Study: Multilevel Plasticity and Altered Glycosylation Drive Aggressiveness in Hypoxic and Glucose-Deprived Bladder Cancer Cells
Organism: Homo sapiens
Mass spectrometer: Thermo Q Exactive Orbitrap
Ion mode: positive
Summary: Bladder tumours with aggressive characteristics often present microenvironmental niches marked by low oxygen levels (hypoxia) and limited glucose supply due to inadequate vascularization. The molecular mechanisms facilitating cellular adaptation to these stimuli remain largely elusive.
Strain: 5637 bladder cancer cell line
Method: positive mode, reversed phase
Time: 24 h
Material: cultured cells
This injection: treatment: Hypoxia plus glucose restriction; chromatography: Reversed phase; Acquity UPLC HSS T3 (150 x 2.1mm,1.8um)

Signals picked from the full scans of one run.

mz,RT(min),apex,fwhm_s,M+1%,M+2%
132.9706,0.03,6.6e4,5,-,-
113.9509,0.04,1.1e5,7,-,-
195.9935,0.04,6.8e4,16,-,-
122.0281,0.06,6.9e4,8,-,-
117.9352,0.08,6.0e4,14,-,-
90.0090,0.10,2.0e5,26,-,-
246.8620,0.10,6.6e4,6,-,-
106.0084,0.12,6.7e4,29,-,-
172.1696,0.14,7.6e4,10,-,-
136.0836,0.14,6.7e4,40,-,-
149.0172,0.14,5.9e4,9,-,-
139.0201,0.19,1.0e5,27,-,-
232.0138,0.19,7.0e4,10,-,-
114.1243,0.19,6.6e4,9,-,-
124.0761,0.21,6.5e4,17,-,-
130.9772,0.23,1.5e5,41,-,-
218.0237,0.23,6.7e4,15,-,-
202.9874,0.27,8.3e4,37,-,-
134.0896,0.27,6.5e4,12,-,-
99.0142,0.29,3.4e5,15,-,-
246.8622,0.29,6.0e4,11,-,-
113.9600,0.31,1.5e5,28,-,-
379.0836,0.31,7.2e4,9,-,-
102.5360,0.31,6.5e4,10,-,-
113.9607,0.34,1.6e5,8,-,-
141.9536,0.34,9.4e4,5,-,-
512.4755,0.34,8.9e4,24,-,-
160.9722,0.34,8.8e4,9,-,-
224.0759,0.34,7.8e4,37,-,-
130.1590,0.34,5.7e4,9,-,-
132.0808,0.36,8.8e4,18,-,-
164.1151,0.36,8.4e4,28,-,-
178.9908,0.36,7.8e4,22,-,-
119.0287,0.36,7.6e4,11,-,-
136.0168,0.38,2.1e5,30,-,-
221.1900,0.38,5.4e4,11,-,-
141.9644,0.40,1.7e5,13,-,-
130.9716,0.40,9.4e4,13,-,-
115.5389,0.40,7.4e4,35,-,-
205.1588,0.40,6.6e4,17,-,-
135.9792,0.42,2.5e5,33,-,-
109.0764,0.42,6.9e4,19,-,-
378.2637,0.42,6.5e4,13,-,-
171.1019,0.44,8.0e4,13,-,-
149.9560,0.44,7.4e4,19,-,-
186.0085,0.44,6.9e4,29,-,-
136.0628,0.46,2.2e5,10,-,-
141.9646,0.46,1.5e5,17,-,-
273.8932,0.46,6.4e4,11,-,-
170.0965,0.48,8.8e4,15,-,-
195.9490,0.48,6.8e4,15,-,-
117.9351,0.48,6.7e4,17,-,-
113.9700,0.48,6.4e4,8,-,-
136.0163,0.51,2.2e5,27,-,-
136.0045,0.51,1.3e5,6,-,-
113.9770,0.51,9.8e4,9,-,-
120.0590,0.51,7.7e4,9,-,-
149.0718,0.51,5.8e4,10,-,-
99.0142,0.53,3.0e5,8,-,-
136.0387,0.53,1.4e5,15,-,-
139.9877,0.53,7.5e4,23,-,-
184.0033,0.53,6.0e4,11,-,-
101.9504,0.53,5.5e4,10,-,-
120.0276,0.55,1.4e5,10,-,-
136.0055,0.55,1.0e5,12,-,-
139.0207,0.55,9.3e4,14,-,-
119.0496,0.55,7.6e4,18,-,-
167.9539,0.55,7.5e4,36,-,-
121.9663,0.55,6.7e4,13,-,-
179.0720,0.55,6.7e4,13,-,-
172.9933,0.55,6.1e4,9,-,-
135.1016,0.57,8.4e4,24,-,-
158.0125,0.57,8.3e4,18,-,-
130.0434,0.57,7.8e4,19,-,-
83.0610,0.57,7.5e4,12,-,-
149.0296,0.57,6.2e4,21,-,-
113.9972,0.59,1.7e5,23,-,-
113.9684,0.59,1.6e5,12,-,-
130.9716,0.59,8.6e4,12,-,-
117.9599,0.59,7.5e4,14,-,-
113.9322,0.61,1.5e5,16,-,-
231.0552,0.61,6.6e4,8,-,-
90.0749,0.61,6.3e4,12,-,-
257.0709,0.64,7.5e4,9,-,-
172.1696,0.64,7.1e4,21,-,-
124.0756,0.64,6.1e4,13,-,-
135.9801,0.66,2.1e5,19,-,-
83.0395,0.66,1.1e5,28,-,-
149.9529,0.68,2.1e5,8,-,-
188.1757,0.70,1.4e5,7,-,-
215.1253,0.72,2.2e5,7,-,-
197.9198,0.72,1.9e5,5,-,-
169.0947,0.72,1.7e5,5,-,-
152.9472,0.72,1.4e5,5,-,-
168.9665,0.74,3.4e5,7,-,-
236.9068,0.74,3.0e5,5,-,-
183.0628,0.74,2.9e5,7,-,-
125.0211,0.74,2.9e5,5,-,-
111.0533,0.74,2.8e5,7,-,-
237.1460,0.74,2.4e5,7,-,-
209.1148,0.74,2.3e5,7,-,-
140.9714,0.74,2.2e5,7,-,-
257.0420,0.74,2.1e5,9,-,-
143.0680,0.74,2.0e5,8,-,-
191.0767,0.74,1.8e5,5,-,-
150.0894,0.74,1.7e5,10,-,-
233.0210,0.74,1.7e5,7,-,-
271.1877,0.74,1.7e5,8,-,-
197.0785,0.74,1.7e5,7,-,-
164.1045,0.74,1.6e5,5,-,-
309.2034,0.74,1.5e5,7,-,-
273.1671,0.74,1.4e5,26,-,-
225.1095,0.74,1.3e5,5,-,-
413.2660,0.74,1.1e5,7,-,-
193.1312,0.74,9.0e4,5,-,-
265.1116,0.77,1.4e5,7,-,-
533.4538,0.77,1.1e5,5,-,-
245.0783,0.77,1.1e5,5,-,-
519.4381,0.77,9.2e4,5,-,-
106.0866,0.79,2.1e5,5,-,-
120.1022,0.79,1.7e5,9,-,-
106.0503,0.81,3.3e5,4,-,-
156.0267,0.81,2.9e5,4,-,-
147.0765,0.81,2.9e5,4,-,-
88.0399,0.81,2.1e5,8,-,-
116.0346,0.81,1.1e5,6,-,-
133.0739,0.83,1.9e5,10,-,-
180.9039,0.83,1.5e5,5,-,-
111.0444,0.85,2.5e5,263,-,-
221.1535,0.85,2.1e5,87,-,-
205.1951,0.85,1.7e5,160,-,-
210.9327,0.85,1.6e5,5,-,-
70.0659,0.85,1.5e5,5,-,-
107.0496,0.85,1.3e5,9,-,-
101.0966,0.85,1.1e5,8,-,-
115.1121,0.85,1.1e5,9,-,-
82.0658,0.85,1.1e5,6,-,-
144.1019,0.87,1.3e5,10,-,-
149.1326,0.87,1.1e5,405,-,-
228.8989,0.87,1.0e5,8,-,-
162.0995,0.87,9.2e4,147,-,-
194.1176,0.87,8.1e4,5,-,-
109.0765,0.87,7.0e4,5,-,-
183.1380,0.87,6.8e4,12,-,-
109.0110,0.87,6.2e4,9,-,-
178.1226,0.89,2.2e5,377,-,-
210.1488,0.89,1.8e5,5,-,-
141.0368,0.89,1.2e5,308,-,-
138.0912,0.89,1.2e5,6,-,-
134.0965,0.89,1.2e5,9,-,-
124.0760,0.89,8.9e4,9,-,-
181.1587,0.89,6.6e4,10,-,-
195.1228,0.92,2.1e5,9,-,-
117.1025,0.92,1.8e5,10,-,-
136.0052,0.92,1.2e5,6,-,-
251.8885,0.92,1.0e5,6,-,-
231.9038,0.92,9.9e4,6,-,-
151.0966,0.92,8.8e4,5,-,-
173.9161,0.92,8.7e4,8,-,-
187.0937,0.92,8.3e4,5,-,-
138.0281,0.92,8.1e4,8,-,-
74.0689,0.92,7.8e4,10,-,-
209.9838,0.92,6.1e4,5,-,-
191.1430,0.92,5.5e4,9,-,-
229.9067,0.94,2.8e5,9,-,-
173.9566,0.94,2.1e5,12,-,-
129.9347,0.94,1.9e5,15,-,-
121.0287,0.94,1.9e5,13,-,-
148.9435,0.94,1.5e5,19,-,-
130.1591,0.94,1.5e5,12,-,-
161.0057,0.94,1.3e5,8,-,-
158.9811,0.94,1.3e5,12,-,-
117.9908,0.94,1.1e5,13,-,-
83.0610,0.94,9.2e4,14,-,-
150.9407,0.94,7.4e4,8,-,-
74.0972,0.94,6.7e4,15,-,-
140.1150,0.94,6.7e4,15,-,-
147.9449,0.94,5.9e4,8,-,-
151.9374,0.96,3.4e5,19,-,-
163.9559,0.96,2.9e5,9,-,-
132.9301,0.96,2.4e5,14,-,-
170.9610,0.96,2.4e5,9,-,-
192.9332,0.96,2.3e5,15,-,-
136.9312,0.96,2.1e5,25,-,-
133.9681,0.96,1.6e5,13,-,-
233.9595,0.96,1.6e5,12,-,-
143.0037,0.96,1.4e5,9,-,-
291.9066,0.96,1.4e5,8,-,-
203.9756,0.96,1.3e5,17,-,-
225.1095,0.96,1.3e5,9,-,-
275.9344,0.96,1.0e5,6,-,-
213.9830,0.96,9.9e4,9,-,-
90.0081,0.96,9.7e4,12,-,-
108.0448,0.96,8.6e4,15,-,-
130.0435,0.96,8.4e4,17,-,-
165.9531,0.96,8.4e4,5,-,-
90.0749,0.96,6.3e4,14,-,-
154.9417,0.98,2.3e5,27,-,-
211.9405,0.98,2.3e5,21,-,-
126.9826,0.98,2.2e5,9,-,-
